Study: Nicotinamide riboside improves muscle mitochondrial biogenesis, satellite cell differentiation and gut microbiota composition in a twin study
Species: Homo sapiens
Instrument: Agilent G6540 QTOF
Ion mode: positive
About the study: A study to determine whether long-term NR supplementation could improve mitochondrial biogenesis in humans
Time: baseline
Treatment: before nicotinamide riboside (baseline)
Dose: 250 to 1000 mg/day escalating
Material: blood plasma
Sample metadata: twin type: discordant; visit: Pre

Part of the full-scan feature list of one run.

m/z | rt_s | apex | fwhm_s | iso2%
155.082 | 374 | 4.1e2 | 4 | -
339.345 | 375 | 1.5e3 | 21 | -
182.963 | 375 | 8.9e2 | 7 | -
436.345 | 375 | 7.0e2 | 9 | -
538.534 | 375 | 5.3e2 | 4 | -
182.985 | 375 | 1.1e3 | 26 | -
162.076 | 375 | 7.4e2 | 6 | -
109.076 | 375 | 6.7e2 | 11 | -
223.988 | 376 | 1.3e3 | 11 | -
328.892 | 376 | 5.8e2 | 2 | -
615.489 | 376 | 4.3e2 | 12 | -
239.149 | 376 | 8.9e2 | 9 | -
191.040 | 377 | 1.5e3 | 4 | -
226.049 | 377 | 6.5e2 | 5 | -
295.207 | 377 | 6.3e2 | 3 | -
750.566 | 377 | 6.1e2 | 4 | -
322.285 | 377 | 5.0e2 | 28 | -
517.391 | 377 | 5.0e2 | 15 | -
300.200 | 377 | 4.5e2 | 10 | -
350.326 | 378 | 1.5e3 | 93 | -
755.624 | 378 | 6.6e2 | 7 | -
663.504 | 378 | 5.9e2 | 6 | -
353.073 | 378 | 5.5e2 | 4 | -
555.975 | 378 | 4.6e2 | 4 | -
478.037 | 378 | 2.0e3 | 3 | -
184.144 | 378 | 1.9e3 | 6 | -
369.045 | 378 | 1.8e3 | 3 | -
159.149 | 378 | 1.7e3 | 2 | -
315.126 | 378 | 1.3e3 | 3 | -
492.123 | 378 | 1.1e3 | 2 | -
346.057 | 378 | 1.1e3 | 3 | -
809.521 | 378 | 8.9e2 | 3 | -
264.119 | 378 | 8.4e2 | 2 | -
510.112 | 378 | 7.8e2 | 2 | -
656.041 | 378 | 7.1e2 | 2 | -
786.599 | 378 | 6.5e2 | 6 | -
531.080 | 378 | 6.1e2 | 2 | -
223.153 | 378 | 5.4e2 | 13 | -
349.064 | 378 | 4.8e2 | 2 | -
152.031 | 378 | 4.7e2 | 3 | -
158.091 | 378 | 4.4e2 | 4 | -
548.495 | 378 | 4.2e2 | 10 | -
365.103 | 379 | 1.5e3 | 4 | -
499.141 | 379 | 1.2e3 | 2 | -
142.097 | 379 | 8.1e2 | 6 | -
227.173 | 379 | 6.9e2 | 5 | -
309.224 | 379 | 5.9e2 | 4 | -
643.269 | 379 | 5.8e2 | 4 | -
251.183 | 379 | 5.1e2 | 4 | -
556.441 | 380 | 8.6e2 | 23 | -
208.133 | 380 | 7.5e2 | 9 | -
364.342 | 380 | 7.6e2 | 13 | -
309.987 | 380 | 7.2e2 | 6 | -
242.024 | 380 | 5.0e2 | 5 | -
311.310 | 380 | 4.9e2 | 9 | -
178.123 | 380 | 4.7e2 | 10 | -
170.129 | 381 | 6.1e2 | 4 | -
437.348 | 381 | 5.4e2 | 3 | -
147.983 | 381 | 5.3e2 | 22 | -
371.957 | 381 | 4.1e2 | 6 | -
226.158 | 381 | 8.3e2 | 9 | -
195.186 | 381 | 4.9e2 | 36 | -
309.228 | 381 | 4.3e2 | 7 | -
173.093 | 381 | 4.2e2 | 4 | -
322.189 | 382 | 1.6e3 | 2 | -
190.119 | 382 | 1.2e3 | 3 | -
435.320 | 382 | 7.4e2 | 8 | -
312.921 | 382 | 6.1e2 | 3 | -
138.055 | 382 | 5.3e2 | 8 | -
708.506 | 382 | 4.0e2 | 6 | -
679.508 | 383 | 4.6e2 | 4 | -
372.347 | 383 | 4.5e2 | 6 | -
782.642 | 384 | 5.6e2 | 55 | -
227.156 | 384 | 5.5e2 | 5 | -
226.181 | 384 | 5.0e2 | 5 | -
663.503 | 384 | 6.1e2 | 7 | -
157.061 | 384 | 4.8e2 | 7 | -
1036.021 | 385 | 2.1e3 | 4 | -
87.055 | 385 | 1.7e3 | 4 | -
786.600 | 385 | 1.5e3 | 5 | -
1059.006 | 385 | 1.4e3 | 5 | 45
824.071 | 385 | 1.3e3 | 3 | -
823.066 | 385 | 1.1e3 | 4 | -
1090.943 | 385 | 8.6e2 | 4 | -
689.016 | 385 | 5.8e2 | 4 | -
243.287 | 385 | 5.7e2 | 8 | -
243.208 | 385 | 5.3e2 | 5 | -
1420.985 | 385 | 4.9e2 | 2 | -
114.055 | 385 | 4.9e2 | 16 | -
150.112 | 385 | 4.8e2 | 9 | -
785.952 | 385 | 4.3e2 | 5 | -
877.991 | 385 | 4.3e2 | 2 | -
538.538 | 385 | 4.3e2 | 15 | -
760.585 | 385 | 4.3e2 | 6 | -
303.024 | 385 | 4.1e2 | 6 | -
714.000 | 386 | 1.8e3 | 6 | 23
345.022 | 386 | 1.6e3 | 4 | -
1383.028 | 386 | 1.6e3 | 3 | 43
160.060 | 386 | 1.6e3 | 3 | -
1436.951 | 386 | 1.3e3 | 3 | 50
690.024 | 386 | 1.2e3 | 6 | -
1382.026 | 386 | 1.1e3 | 3 | -
1035.028 | 386 | 1.1e3 | 4 | -
1058.003 | 386 | 6.9e2 | 5 | -
1381.028 | 386 | 6.7e2 | 3 | -
1435.951 | 386 | 6.3e2 | 4 | -
1075.973 | 386 | 5.9e2 | 4 | -
1404.005 | 386 | 5.4e2 | 4 | -
213.195 | 386 | 4.6e2 | 4 | -
155.081 | 386 | 4.4e2 | 15 | -
738.593 | 386 | 4.2e2 | 4 | -
800.617 | 386 | 4.1e2 | 6 | -
302.019 | 386 | 1.1e3 | 5 | -
662.501 | 386 | 1.0e3 | 10 | -
786.957 | 386 | 1.0e3 | 4 | -
150.076 | 386 | 7.5e2 | 4 | -
483.409 | 386 | 6.0e2 | 18 | -
1057.011 | 386 | 4.5e2 | 3 | -
145.075 | 386 | 4.4e2 | 7 | -
227.172 | 387 | 7.9e2 | 30 | -
584.473 | 387 | 6.7e2 | 6 | -
527.963 | 387 | 5.9e2 | 5 | -
62.929 | 387 | 5.0e2 | 27 | -
730.974 | 387 | 4.9e2 | 6 | -
1113.924 | 387 | 4.4e2 | 4 | -
487.948 | 387 | 1.8e3 | 7 | -
367.992 | 387 | 1.7e3 | 8 | -
368.999 | 387 | 1.7e3 | 8 | -
712.997 | 387 | 9.6e2 | 6 | -
325.205 | 387 | 4.9e2 | 3 | -
380.337 | 388 | 1.2e3 | 21 | -
381.986 | 388 | 1.1e3 | 9 | -
182.962 | 388 | 7.4e2 | 12 | -
252.145 | 388 | 6.5e2 | 8 | -
735.983 | 388 | 4.3e2 | 6 | -
1081.986 | 388 | 4.1e2 | 4 | -
311.125 | 389 | 7.0e2 | 2 | -
382.992 | 389 | 6.4e2 | 6 | -
435.325 | 389 | 5.9e2 | 4 | -
136.062 | 389 | 5.3e2 | 7 | -
276.196 | 389 | 7.6e2 | 38 | -
600.470 | 389 | 7.1e2 | 3 | -
923.012 | 389 | 5.7e2 | 20 | -
181.132 | 389 | 5.3e2 | 4 | -
396.331 | 389 | 4.2e2 | 5 | -
138.057 | 390 | 4.3e2 | 6 | -
408.369 | 391 | 1.1e3 | 18 | -
199.129 | 391 | 8.3e2 | 3 | -
143.118 | 391 | 8.0e2 | 13 | -
513.419 | 391 | 6.4e2 | 6 | -
116.071 | 392 | 6.1e2 | 12 | -
152.118 | 392 | 5.2e2 | 15 | -
141.066 | 392 | 4.7e2 | 4 | -
781.638 | 392 | 1.4e3 | 84 | -
232.015 | 392 | 1.0e3 | 4 | -
521.106 | 392 | 7.3e2 | 2 | -
115.086 | 392 | 4.2e2 | 5 | -
795.651 | 392 | 4.2e2 | 29 | -
113.071 | 393 | 1.3e3 | 3 | -
273.041 | 393 | 5.3e2 | 6 | -
126.109 | 393 | 5.1e2 | 6 | -
70.065 | 393 | 4.3e2 | 3 | -
104.071 | 394 | 1.9e3 | 8 | -
64.016 | 394 | 1.4e3 | 6 | -
219.098 | 394 | 1.3e3 | 4 | -
628.499 | 394 | 5.9e2 | 18 | -
92.933 | 394 | 5.5e2 | 9 | -
413.264 | 394 | 4.6e2 | 7 | -
193.142 | 395 | 1.0e3 | 28 | -
394.165 | 395 | 8.6e2 | 8 | -
184.143 | 395 | 5.5e2 | 4 | -
322.285 | 395 | 4.6e2 | 12 | -
243.286 | 395 | 4.3e2 | 9 | -
256.176 | 395 | 4.0e2 | 7 | -
409.372 | 396 | 4.2e2 | 4 | -
325.202 | 396 | 4.2e2 | 6 | -
516.389 | 397 | 7.5e2 | 16 | -
311.313 | 397 | 6.2e2 | 14 | -
328.892 | 397 | 5.9e2 | 16 | -
125.071 | 397 | 4.4e2 | 20 | -
658.510 | 397 | 5.4e2 | 60 | -
708.508 | 398 | 7.0e2 | 36 | -
157.061 | 398 | 5.0e2 | 20 | -
425.368 | 398 | 4.7e2 | 5 | -
229.198 | 398 | 4.6e2 | 26 | -
114.065 | 398 | 4.5e2 | 6 | -
384.347 | 398 | 9.7e2 | 42 | -
571.460 | 398 | 5.6e2 | 9 | -
428.342 | 398 | 4.9e2 | 4 | -
213.198 | 398 | 4.3e2 | 10 | -
384.405 | 398 | 4.1e2 | 3 | -
423.999 | 399 | 6.6e2 | 15 | -
424.975 | 399 | 5.3e2 | 10 | -
226.179 | 400 | 5.5e2 | 6 | -
537.535 | 400 | 1.1e3 | 57 | -
336.315 | 400 | 8.2e2 | 7 | -
416.211 | 400 | 7.3e2 | 5 | -
604.384 | 401 | 6.4e2 | 20 | -
84.959 | 401 | 4.2e2 | 16 | -
754.619 | 402 | 1.1e3 | 15 | -
663.498 | 402 | 5.0e2 | 10 | -
615.482 | 402 | 4.5e2 | 13 | -
272.232 | 402 | 4.3e2 | 9 | -
325.199 | 402 | 4.2e2 | 12 | -
395.996 | 402 | 5.2e2 | 9 | -
103.050 | 402 | 4.5e2 | 8 | -
402.980 | 402 | 4.4e2 | 6 | -
162.125 | 402 | 4.3e2 | 5 | -
419.998 | 403 | 1.6e3 | 9 | 40
398.978 | 403 | 9.6e2 | 10 | -
136.112 | 403 | 8.4e2 | 12 | -
316.320 | 403 | 4.8e2 | 35 | -
284.330 | 403 | 4.7e2 | 20 | -
256.264 | 403 | 4.5e2 | 6 | -
189.087 | 404 | 6.6e2 | 4 | -
679.506 | 404 | 4.5e2 | 7 | -
595.046 | 405 | 7.2e2 | 3 | -
155.117 | 405 | 4.2e2 | 12 | -
242.222 | 405 | 4.6e2 | 8 | -
453.396 | 405 | 4.5e2 | 6 | -
584.472 | 406 | 6.8e2 | 26 | -
688.524 | 406 | 4.7e2 | 4 | -
251.183 | 406 | 4.7e2 | 4 | -
234.998 | 406 | 5.3e2 | 4 | -
92.933 | 406 | 4.9e2 | 16 | -
257.223 | 406 | 4.1e2 | 12 | -
336.316 | 407 | 7.5e2 | 6 | -
425.365 | 407 | 4.3e2 | 6 | -
172.132 | 407 | 4.1e2 | 8 | -
794.649 | 408 | 7.4e2 | 22 | -
395.355 | 408 | 7.1e2 | 15 | -
333.298 | 408 | 5.3e2 | 12 | -
214.253 | 408 | 4.4e2 | 21 | -
294.252 | 408 | 4.3e2 | 7 | -
566.570 | 408 | 4.2e2 | 16 | -
227.177 | 409 | 6.1e2 | 5 | -
340.351 | 409 | 5.9e2 | 18 | -
237.233 | 409 | 5.5e2 | 29 | -
147.983 | 409 | 4.7e2 | 10 | -
125.070 | 409 | 4.3e2 | 9 | -
178.123 | 409 | 4.6e2 | 18 | -
79.989 | 409 | 4.5e2 | 5 | -
787.605 | 409 | 4.3e2 | 20 | -
123.085 | 410 | 1.2e3 | 21 | -
251.187 | 410 | 7.6e2 | 9 | -
272.232 | 411 | 5.2e2 | 6 | -
279.159 | 411 | 5.0e2 | 21 | -
244.191 | 411 | 8.2e2 | 12 | -
175.144 | 412 | 2.0e3 | 3 | -
143.117 | 414 | 8.1e2 | 7 | -
565.566 | 414 | 6.7e2 | 38 | -
90.935 | 414 | 1.1e3 | 4 | -
203.063 | 414 | 5.0e2 | 22 | -
377.325 | 414 | 5.0e2 | 24 | -
644.494 | 414 | 4.7e2 | 42 | -
145.985 | 415 | 1.2e3 | 13 | -
115.085 | 415 | 4.1e2 | 3 | -
227.175 | 416 | 8.9e2 | 16 | -
394.164 | 416 | 7.8e2 | 6 | -
122.054 | 416 | 6.1e2 | 12 | -
325.202 | 416 | 4.7e2 | 7 | -
428.380 | 416 | 4.6e2 | 25 | -
416.212 | 416 | 4.8e2 | 5 | -
213.196 | 416 | 4.3e2 | 10 | -
496.421 | 417 | 9.3e2 | 37 | -
372.185 | 417 | 5.7e2 | 2 | -
172.956 | 417 | 5.6e2 | 13 | -
235.002 | 417 | 4.9e2 | 6 | -
531.287 | 418 | 1.3e3 | 7 | -
279.160 | 419 | 4.3e2 | 5 | -
365.066 | 419 | 9.7e2 | 3 | -
308.293 | 419 | 6.9e2 | 13 | -
378.323 | 419 | 5.4e2 | 41 | -
311.309 | 419 | 4.2e2 | 5 | -
245.973 | 419 | 4.2e2 | 4 | -
178.058 | 420 | 1.4e3 | 4 | -
162.126 | 420 | 5.6e2 | 7 | -
217.997 | 420 | 4.9e2 | 4 | -
266.221 | 420 | 4.6e2 | 21 | -
240.029 | 420 | 6.8e2 | 6 | -
212.143 | 420 | 6.5e2 | 31 | -
259.025 | 420 | 6.2e2 | 7 | -
256.000 | 420 | 5.3e2 | 4 | -
782.639 | 420 | 5.1e2 | 7 | -
111.055 | 420 | 4.8e2 | 11 | -
349.094 | 420 | 4.7e2 | 3 | -
242.221 | 421 | 6.0e2 | 6 | -
428.340 | 421 | 5.8e2 | 6 | -
340.351 | 421 | 4.2e2 | 3 | -
181.133 | 421 | 4.2e2 | 13 | -
313.365 | 422 | 6.5e2 | 6 | -
256.263 | 422 | 5.3e2 | 18 | -
347.017 | 422 | 6.2e2 | 18 | -
600.469 | 422 | 5.9e2 | 22 | -
214.180 | 422 | 4.2e2 | 7 | -
143.959 | 424 | 6.3e2 | 11 | -
243.287 | 424 | 5.8e2 | 26 | -
364.341 | 425 | 8.1e2 | 29 | -
225.132 | 425 | 7.4e2 | 39 | -
208.133 | 426 | 8.8e2 | 20 | -
512.411 | 426 | 8.7e2 | 5 | -
174.956 | 426 | 6.9e2 | 17 | -
416.212 | 426 | 5.0e2 | 15 | -
165.111 | 426 | 4.2e2 | 34 | -
186.981 | 427 | 9.7e2 | 10 | -
239.149 | 427 | 5.6e2 | 15 | -
197.099 | 428 | 6.7e2 | 2 | -
116.071 | 428 | 5.2e2 | 5 | -
160.180 | 428 | 4.3e2 | 3 | -
114.055 | 430 | 6.1e2 | 4 | -
152.118 | 430 | 5.5e2 | 11 | -
222.112 | 431 | 9.8e2 | 16 | -
185.984 | 431 | 5.1e2 | 13 | -
512.416 | 431 | 1.1e3 | 50 | -
322.286 | 431 | 4.8e2 | 27 | -
199.128 | 432 | 8.3e2 | 12 | -
708.510 | 432 | 7.1e2 | 10 | -
223.991 | 432 | 6.1e2 | 4 | -
300.203 | 432 | 4.3e2 | 9 | -
428.336 | 433 | 5.1e2 | 12 | -
469.392 | 433 | 4.2e2 | 15 | -
282.278 | 433 | 4.1e2 | 21 | -
244.191 | 434 | 1.1e3 | 15 | -
122.054 | 434 | 6.1e2 | 7 | -
316.320 | 434 | 4.4e2 | 23 | -
675.676 | 434 | 4.0e2 | 27 | -
358.368 | 435 | 1.1e3 | 78 | -
237.231 | 435 | 7.1e2 | 9 | -
538.538 | 435 | 5.6e2 | 34 | -
203.062 | 435 | 5.3e2 | 6 | -
172.958 | 435 | 5.3e2 | 5 | -
176.953 | 435 | 5.1e2 | 5 | -
125.986 | 435 | 1.1e3 | 17 | -
325.201 | 435 | 4.5e2 | 9 | -
214.253 | 435 | 4.4e2 | 10 | -
142.097 | 436 | 5.9e2 | 53 | -
600.465 | 436 | 5.7e2 | 9 | -
662.499 | 436 | 4.7e2 | 9 | -
225.131 | 436 | 4.3e2 | 12 | -
795.654 | 436 | 4.1e2 | 7 | -
231.064 | 437 | 9.6e2 | 2 | -
160.180 | 437 | 8.0e2 | 5 | -
394.162 | 437 | 6.0e2 | 6 | -
213.194 | 437 | 4.3e2 | 6 | -
374.362 | 438 | 4.9e2 | 8 | -
516.389 | 438 | 4.6e2 | 6 | -
247.037 | 438 | 6.2e2 | 2 | -
208.134 | 438 | 5.5e2 | 12 | -
755.625 | 438 | 5.2e2 | 9 | -
384.401 | 438 | 4.7e2 | 16 | -
229.196 | 438 | 4.6e2 | 7 | -
227.154 | 438 | 4.4e2 | 6 | -
256.263 | 438 | 4.2e2 | 15 | -
614.483 | 439 | 6.4e2 | 38 | -
313.365 | 439 | 5.0e2 | 20 | -
212.144 | 439 | 9.2e2 | 5 | -
145.077 | 439 | 5.1e2 | 3 | -
251.188 | 439 | 4.7e2 | 5 | -
425.365 | 439 | 4.5e2 | 8 | -
300.203 | 439 | 4.2e2 | 12 | -
435.322 | 440 | 7.7e2 | 17 | -
116.071 | 441 | 1.7e3 | 3 | -
115.086 | 441 | 7.4e2 | 5 | -
147.983 | 441 | 5.7e2 | 10 | -
333.298 | 441 | 4.8e2 | 9 | -
97.968 | 441 | 7.9e2 | 17 | -
162.126 | 441 | 4.1e2 | 13 | -
129.102 | 442 | 7.8e2 | 11 | -
707.489 | 442 | 4.8e2 | 9 | -
131.930 | 442 | 4.4e2 | 6 | -
527.433 | 442 | 6.9e2 | 37 | -
92.933 | 442 | 5.6e2 | 18 | -
318.887 | 442 | 5.2e2 | 4 | -
230.888 | 442 | 4.9e2 | 5 | -
246.862 | 443 | 6.9e2 | 5 | -
178.122 | 443 | 6.2e2 | 10 | -
419.315 | 443 | 4.9e2 | 12 | -
184.145 | 443 | 4.6e2 | 6 | -
172.956 | 444 | 9.7e2 | 15 | -
266.221 | 444 | 5.4e2 | 16 | -
600.470 | 444 | 5.3e2 | 4 | -
152.117 | 444 | 5.5e2 | 4 | -
256.262 | 444 | 5.1e2 | 7 | -
180.989 | 444 | 5.1e2 | 5 | -
125.071 | 444 | 4.2e2 | 13 | -
227.175 | 445 | 8.2e2 | 26 | -
407.819 | 445 | 6.5e2 | 9 | -
279.158 | 445 | 5.4e2 | 25 | -
355.876 | 446 | 4.9e2 | 9 | -
391.339 | 446 | 4.3e2 | 4 | -
391.806 | 446 | 4.2e2 | 11 | -
193.143 | 446 | 1.0e3 | 7 | -
199.130 | 446 | 6.2e2 | 15 | -
366.793 | 447 | 5.1e2 | 10 | -
328.917 | 447 | 4.6e2 | 7 | -
469.392 | 447 | 4.3e2 | 15 | -
309.228 | 447 | 4.8e2 | 5 | -
304.890 | 448 | 4.5e2 | 8 | -
62.929 | 449 | 7.3e2 | 4 | -
302.916 | 449 | 4.6e2 | 9 | -
